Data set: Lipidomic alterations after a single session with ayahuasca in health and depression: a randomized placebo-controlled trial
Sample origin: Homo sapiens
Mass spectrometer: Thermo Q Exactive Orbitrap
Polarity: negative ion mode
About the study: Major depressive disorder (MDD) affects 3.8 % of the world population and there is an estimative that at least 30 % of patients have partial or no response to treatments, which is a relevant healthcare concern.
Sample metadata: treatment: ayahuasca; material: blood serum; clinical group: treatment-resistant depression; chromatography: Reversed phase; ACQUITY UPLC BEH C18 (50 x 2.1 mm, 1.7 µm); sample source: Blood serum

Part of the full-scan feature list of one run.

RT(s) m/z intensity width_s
708 285.271 3.8e5 96
708 415.197 3.6e5 84
708 311.223 3.2e5 81
708 422.302 3.1e5 86
708 385.187 3.0e5 85
708 209.067 2.9e5 34
708 343.140 2.6e5 36
708 418.216 2.5e5 26
708 145.087 2.3e5 14
708 461.312 2.2e5 4
708 381.169 2.1e5 11
708 443.045 2.1e5 16
708 431.192 1.9e5 8
709 411.348 4.0e5 84
709 459.327 3.4e5 35
709 206.995 3.4e5 106
709 399.239 3.3e5 80
709 101.061 3.1e5 7
709 200.174 3.1e5 105
709 396.147 2.5e5 13
709 383.317 2.2e5 14
709 471.260 2.0e5 6
709 335.127 1.8e5 3
709 313.130 4.1e5 63
709 359.208 4.0e5 76
709 519.149 2.5e5 34
709 287.045 2.1e5 7
709 353.199 2.0e5 9
710 361.223 3.6e5 94
710 269.140 3.1e5 61
710 141.023 2.6e5 6
710 295.190 2.4e5 6
710 355.213 2.1e5 10
710 126.905 1.9e5 4
711 461.276 2.9e5 61
711 445.208 2.8e5 16
711 337.142 2.7e5 4
711 255.160 2.6e5 42
711 243.196 2.3e5 8
711 297.171 2.2e5 53
711 287.994 2.0e5 5
711 285.171 3.4e5 73
711 561.327 2.9e5 42
711 371.280 2.3e5 52
711 168.030 2.0e5 4
712 301.202 3.8e5 58
712 241.181 3.6e5 81
712 391.198 3.1e5 69
712 311.259 3.1e5 89
712 281.174 2.4e5 11
712 267.233 2.4e5 3
712 670.574 2.3e5 21
712 478.229 2.0e5 4
712 618.298 2.0e5 8
713 315.181 4.2e5 84
713 387.166 3.6e5 17
713 397.332 3.1e5 34
713 343.212 3.1e5 112
713 443.229 2.9e5 64
713 425.327 2.7e5 76
713 517.265 2.1e5 10
713 415.270 1.9e5 3
713 465.467 1.8e5 6
713 439.379 1.8e5 12
713 351.158 1.7e5 4
714 385.223 3.0e5 53
714 297.135 2.8e5 88
714 419.265 2.8e5 89
714 436.182 1.8e5 6
714 343.176 4.2e5 76
714 389.218 4.2e5 92
714 423.179 4.1e5 16
714 212.129 4.0e5 80
714 417.250 3.9e5 58
714 323.221 3.3e5 96
714 309.205 3.3e5 81
714 453.395 3.3e5 80
714 351.252 2.8e5 37
714 141.053 2.2e5 21
714 269.103 2.1e5 11
714 282.252 2.0e5 11
714 457.999 1.9e5 13
715 173.118 3.8e5 104
715 213.113 3.4e5 94
715 321.156 2.8e5 75
715 409.332 2.5e5 44
715 353.270 2.2e5 19
715 515.285 2.1e5 9
715 424.388 2.0e5 11
715 100.934 1.8e5 6
716 270.252 3.7e5 58
716 294.179 3.5e5 101
716 383.280 3.4e5 83
716 257.240 2.7e5 14
716 280.979 2.5e5 5
716 431.192 2.5e5 12
716 197.082 2.2e5 6
716 206.155 1.9e5 7
716 399.275 1.8e5 5
716 473.278 3.8e5 82
716 473.239 3.2e5 72
716 338.240 2.9e5 93
716 337.205 2.5e5 8
716 357.228 2.5e5 86
716 621.001 2.5e5 46
716 353.216 2.3e5 5
717 459.260 4.2e5 91
717 660.553 3.9e5 75
717 211.134 3.6e5 104
717 287.223 2.8e5 9
717 231.124 2.6e5 74
717 373.150 2.3e5 4
717 427.234 2.1e5 17
717 515.322 2.1e5 11
717 668.602 1.9e5 12
718 309.174 4.1e5 64
718 303.145 3.9e5 107
718 477.270 3.6e5 48
718 169.051 2.5e5 27
718 291.145 2.2e5 8
718 369.168 2.0e5 10
719 431.265 2.7e5 12
719 101.061 2.6e5 24
719 491.250 2.4e5 6
719 111.045 1.9e5 9
719 433.281 1.8e5 6
719 501.307 2.7e5 14
719 413.254 2.3e5 12
719 391.234 2.0e5 4
719 427.307 2.0e5 14
719 415.270 1.8e5 7
720 373.223 3.9e5 30
720 503.286 3.0e5 109
720 359.244 2.8e5 8
720 311.150 2.6e5 59
720 467.206 2.5e5 6
720 341.306 2.3e5 31
720 137.061 2.0e5 4
720 413.291 1.6e5 9
721 229.144 4.0e5 74
721 531.317 2.0e5 4
721 172.106 1.8e5 14
721 125.061 1.8e5 7
721 403.270 3.5e5 82
721 266.152 3.2e5 111
721 171.066 3.2e5 92
721 213.016 3.1e5 95
721 256.200 2.8e5 91
721 495.442 2.6e5 29
721 281.174 2.4e5 40
721 425.195 1.9e5 5
721 167.071 1.7e5 4
722 215.165 3.9e5 104
722 429.213 3.6e5 60
722 245.139 3.3e5 73
722 377.218 2.8e5 47
722 396.147 2.4e5 7
722 187.061 2.3e5 37
722 471.259 2.3e5 16
722 464.016 2.1e5 6
722 145.087 1.9e5 14
722 275.114 1.6e5 5
723 225.113 4.3e5 94
723 301.129 4.0e5 89
723 459.224 2.9e5 50
723 125.097 2.9e5 50
723 450.198 2.2e5 18
723 501.271 2.1e5 4
723 247.119 2.1e5 29
724 269.176 3.7e5 86
724 379.198 3.4e5 50
724 267.124 3.2e5 64
724 399.203 3.1e5 97
724 445.208 2.8e5 33
724 549.525 2.8e5 47
724 341.160 2.6e5 58
724 314.168 2.1e5 11
724 295.095 1.9e5 7
724 425.364 1.8e5 9
724 172.142 4.0e5 85
724 199.134 3.8e5 96
724 215.129 3.7e5 94
724 377.182 2.8e5 9
724 487.255 2.4e5 35
724 517.265 2.1e5 6
724 355.213 1.8e5 9
725 229.181 3.7e5 45
725 151.040 3.2e5 81
725 217.014 3.2e5 7
725 183.103 3.0e5 127
725 280.979 2.4e5 38
725 282.252 2.3e5 14
725 353.173 1.9e5 5
725 182.950 1.7e5 12
725 591.572 1.7e5 5
725 501.307 1.7e5 3
726 419.228 3.9e5 87
726 405.213 3.6e5 70
726 394.174 3.5e5 117
726 491.249 3.1e5 5
